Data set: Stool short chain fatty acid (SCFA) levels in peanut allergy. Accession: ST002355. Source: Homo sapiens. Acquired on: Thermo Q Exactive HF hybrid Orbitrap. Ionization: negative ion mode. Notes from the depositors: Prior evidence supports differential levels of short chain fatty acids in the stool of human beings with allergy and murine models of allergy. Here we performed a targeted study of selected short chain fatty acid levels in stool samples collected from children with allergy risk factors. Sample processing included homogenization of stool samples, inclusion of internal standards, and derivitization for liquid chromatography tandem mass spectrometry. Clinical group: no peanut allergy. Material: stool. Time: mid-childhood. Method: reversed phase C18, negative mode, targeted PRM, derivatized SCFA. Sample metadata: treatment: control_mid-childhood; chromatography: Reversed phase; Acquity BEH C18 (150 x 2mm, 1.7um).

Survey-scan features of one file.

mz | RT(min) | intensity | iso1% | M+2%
355.1587 | 7.62 | 4.8e3 | - | -
174.9143 | 7.63 | 1.4e4 | - | -
201.0763 | 7.63 | 5.4e3 | - | -
255.1238 | 7.63 | 5.4e3 | - | -
352.8727 | 7.63 | 5.2e3 | - | -
314.9241 | 7.63 | 4.6e3 | - | -
168.8354 | 7.63 | 5.8e3 | - | -
180.8123 | 7.64 | 4.9e3 | - | -
451.2327 | 7.64 | 6.4e3 | - | -
187.8881 | 7.64 | 4.6e3 | - | -
210.9494 | 7.65 | 5.9e3 | - | -
295.8818 | 7.65 | 5.8e3 | - | -
215.9262 | 7.65 | 5.7e3 | - | -
263.8894 | 7.65 | 5.3e3 | - | -
169.8327 | 7.65 | 1.7e4 | - | -
171.8312 | 7.65 | 6.9e3 | - | -
244.8974 | 7.65 | 4.6e3 | - | -
230.7660 | 7.66 | 4.6e3 | - | -
235.8614 | 7.66 | 8.7e3 | - | -
154.9456 | 7.67 | 5.2e3 | - | -
193.0500 | 7.67 | 4.7e3 | - | -
197.0812 | 7.67 | 5.6e3 | - | -
157.0861 | 7.67 | 4.6e3 | - | -
216.8983 | 7.67 | 4.6e3 | - | -
171.8311 | 7.69 | 7.1e3 | - | -
236.9362 | 7.69 | 5.0e3 | - | -
192.0660 | 7.69 | 4.8e3 | - | -
289.0930 | 7.70 | 1.0e4 | - | -
189.1126 | 7.70 | 6.5e3 | - | -
288.9147 | 7.70 | 4.7e3 | - | -
228.9937 | 7.71 | 1.2e4 | - | -
180.9305 | 7.71 | 6.1e3 | - | -
226.9004 | 7.71 | 5.2e3 | - | -
236.0960 | 7.71 | 9.2e3 | - | -
387.1487 | 7.71 | 5.0e3 | - | -
171.8310 | 7.72 | 6.3e3 | - | -
328.1308 | 7.72 | 5.2e3 | - | -
384.8847 | 7.72 | 5.1e3 | - | -
306.9376 | 7.72 | 5.3e3 | - | -
273.1345 | 7.72 | 4.7e3 | - | -
242.8745 | 7.72 | 6.5e3 | - | -
343.8937 | 7.72 | 5.0e3 | - | -
155.0704 | 7.72 | 4.7e3 | - | -
162.8382 | 7.73 | 6.0e3 | - | -
358.1414 | 7.73 | 5.0e3 | - | -
165.9298 | 7.73 | 4.6e3 | - | -
364.1882 | 7.73 | 9.1e3 | - | -
312.9354 | 7.73 | 5.5e3 | - | -
283.1188 | 7.73 | 5.3e3 | - | -
179.0342 | 7.74 | 9.7e3 | - | -
439.2328 | 7.74 | 1.1e4 | - | -
168.0294 | 7.74 | 1.0e4 | - | -
233.9464 | 7.75 | 9.3e3 | - | -
171.8311 | 7.75 | 6.2e3 | - | -
187.8881 | 7.75 | 4.7e3 | - | -
188.8869 | 7.75 | 4.9e3 | - | -
163.0392 | 7.75 | 4.7e3 | - | -
267.8479 | 7.76 | 1.0e4 | - | -
287.0445 | 7.76 | 9.8e3 | - | -
297.0802 | 7.76 | 1.4e4 | - | -
241.0387 | 7.76 | 9.2e3 | - | -
222.0517 | 7.76 | 7.9e3 | - | -
223.0280 | 7.76 | 6.6e3 | - | -
182.8959 | 7.76 | 5.1e3 | - | -
215.9261 | 7.77 | 4.7e3 | - | -
171.8310 | 7.77 | 6.5e3 | - | -
259.9094 | 7.77 | 4.7e3 | - | -
266.0783 | 7.78 | 1.5e4 | - | -
180.9287 | 7.78 | 7.9e3 | - | -
283.0685 | 7.78 | 6.1e3 | - | -
373.9053 | 7.78 | 5.3e3 | - | -
430.8610 | 7.78 | 4.8e3 | - | -
174.9152 | 7.78 | 9.6e3 | - | -
311.1502 | 7.78 | 8.4e3 | - | -
417.9251 | 7.78 | 6.4e3 | - | -
204.9561 | 7.78 | 5.2e3 | - | -
339.2001 | 7.78 | 4.9e3 | - | -
256.0495 | 7.79 | 5.3e3 | - | -
300.0627 | 7.79 | 5.0e3 | - | -
213.1128 | 7.79 | 7.4e3 | - | -
320.8863 | 7.79 | 5.4e3 | - | -
182.9878 | 7.80 | 1.5e4 | - | -
255.0332 | 7.80 | 5.7e3 | - | -
430.9285 | 7.80 | 5.4e3 | - | -
193.0500 | 7.80 | 5.7e3 | - | -
444.8913 | 7.80 | 5.2e3 | - | -
174.9963 | 7.81 | 1.4e4 | - | -
235.9900 | 7.81 | 9.3e3 | - | -
356.8307 | 7.81 | 6.6e3 | - | -
434.1933 | 7.81 | 6.0e3 | - | -
239.0535 | 7.81 | 4.8e3 | - | -
355.1587 | 7.81 | 5.3e3 | - | -
366.8749 | 7.81 | 4.9e3 | - | -
189.9205 | 7.83 | 7.1e3 | - | -
154.9456 | 7.83 | 4.6e3 | - | -
329.1066 | 7.85 | 1.5e4 | - | -
257.1394 | 7.85 | 1.1e4 | - | -
171.8311 | 7.85 | 7.0e3 | - | -
241.1080 | 7.85 | 5.6e3 | - | -
190.0139 | 7.85 | 7.6e3 | - | -
433.8369 | 7.85 | 5.6e3 | - | -
171.0192 | 7.85 | 5.5e3 | - | -
362.9027 | 7.85 | 4.8e3 | - | -
186.9386 | 7.86 | 5.0e3 | - | -
170.8324 | 7.86 | 7.7e3 | - | -
229.1442 | 7.87 | 8.5e3 | - | -
306.9377 | 7.87 | 4.8e3 | - | -
244.9601 | 7.87 | 4.8e3 | - | -
315.8639 | 7.87 | 4.6e3 | - | -
171.8309 | 7.88 | 6.2e3 | - | -
181.9312 | 7.88 | 5.0e3 | - | -
202.9178 | 7.88 | 4.9e3 | - | -
386.8625 | 7.88 | 4.8e3 | - | -
242.8746 | 7.89 | 6.7e3 | - | -
265.8509 | 7.89 | 1.4e4 | - | -
224.8826 | 7.89 | 6.3e3 | - | -
184.8890 | 7.89 | 4.9e3 | - | -
417.9252 | 7.89 | 4.8e3 | - | -
308.1445 | 7.90 | 1.4e4 | - | -
358.1414 | 7.90 | 7.4e3 | - | -
160.9346 | 7.90 | 6.3e3 | - | -
316.0705 | 7.90 | 1.2e4 | - | -
385.8801 | 7.90 | 5.0e3 | - | -
330.8991 | 7.91 | 1.2e4 | - | -
171.1019 | 7.91 | 1.2e4 | - | -
339.1272 | 7.91 | 7.0e3 | - | -
376.9848 | 7.91 | 5.9e3 | - | -
235.8610 | 7.91 | 9.2e3 | - | -
171.8312 | 7.91 | 5.6e3 | - | -
378.9825 | 7.91 | 4.7e3 | - | -
273.0631 | 7.92 | 1.4e4 | - | -
168.9194 | 7.92 | 4.7e3 | - | -
201.9055 | 7.92 | 1.1e4 | - | -
174.9139 | 7.93 | 1.3e4 | - | -
291.0828 | 7.93 | 6.8e3 | - | -
180.9228 | 7.93 | 5.2e3 | - | -
159.1017 | 7.93 | 1.2e4 | - | -
398.8867 | 7.93 | 7.4e3 | - | -
341.1064 | 7.94 | 8.7e3 | - | -
154.9456 | 7.94 | 4.6e3 | - | -
411.1462 | 7.94 | 8.4e3 | - | -
187.0605 | 7.94 | 5.8e3 | - | -
307.8561 | 7.94 | 5.3e3 | - | -
395.1148 | 7.94 | 5.1e3 | - | -
344.1256 | 7.94 | 4.7e3 | - | -
223.0948 | 7.95 | 2.1e4 | - | -
171.8312 | 7.95 | 7.2e3 | - | -
321.0664 | 7.96 | 1.7e4 | - | -
385.9391 | 7.96 | 6.6e3 | - | -
468.8970 | 7.96 | 6.0e3 | - | -
389.8918 | 7.96 | 5.6e3 | - | -
358.1778 | 7.96 | 5.2e3 | - | -
184.0244 | 7.96 | 1.2e4 | - | -
175.9925 | 7.96 | 1.1e4 | - | -
295.8818 | 7.96 | 5.6e3 | - | -
411.8549 | 7.96 | 5.6e3 | - | -
201.0147 | 7.97 | 7.2e3 | - | -
345.1549 | 7.97 | 5.2e3 | - | -
206.0066 | 7.97 | 1.2e4 | - | -
325.1116 | 7.97 | 1.0e4 | - | -
332.0890 | 7.97 | 9.1e3 | - | -
223.0913 | 7.97 | 8.7e3 | - | -
308.8902 | 7.97 | 7.7e3 | - | -
349.0792 | 7.97 | 5.7e3 | - | -
343.8937 | 7.97 | 4.8e3 | - | -
278.0499 | 7.98 | 1.2e4 | - | -
235.9905 | 7.98 | 9.5e3 | - | -
266.9478 | 7.98 | 8.4e3 | - | -
193.0864 | 7.98 | 7.1e3 | - | -
193.9261 | 7.98 | 6.1e3 | - | -
153.9323 | 7.98 | 6.0e3 | - | -
237.9242 | 7.98 | 5.5e3 | - | -
321.9426 | 7.98 | 6.1e3 | - | -
315.8639 | 7.98 | 4.9e3 | - | -
488.8287 | 7.99 | 6.3e3 | - | -
325.1659 | 7.99 | 8.4e3 | - | -
283.1011 | 7.99 | 5.8e3 | - | -
464.8785 | 8.00 | 5.6e3 | - | -
202.9178 | 8.00 | 5.4e3 | - | -
159.8930 | 8.01 | 4.8e3 | - | -
185.0812 | 8.02 | 2.1e4 | - | -
166.9424 | 8.02 | 5.3e3 | - | -
255.0332 | 8.02 | 4.6e3 | - | -
299.0959 | 8.02 | 1.6e4 | - | -
190.0138 | 8.02 | 5.2e3 | - | -
263.8894 | 8.02 | 5.2e3 | - | -
253.0693 | 8.02 | 4.6e3 | - | -
163.8965 | 8.03 | 1.9e4 | - | -
261.8509 | 8.03 | 1.5e4 | - | -
235.8627 | 8.03 | 7.7e3 | - | -
180.9300 | 8.04 | 8.6e3 | - | -
182.9208 | 8.04 | 6.5e3 | - | -
442.8940 | 8.04 | 1.6e4 | - | -
363.0948 | 8.04 | 8.5e3 | - | -
339.2000 | 8.04 | 6.2e3 | - | -
313.1651 | 8.04 | 6.1e3 | - | -
250.8873 | 8.05 | 1.1e4 | - | -
267.8869 | 8.05 | 5.9e3 | - | -
239.9347 | 8.05 | 5.3e3 | - | -
320.8863 | 8.05 | 5.0e3 | - | -
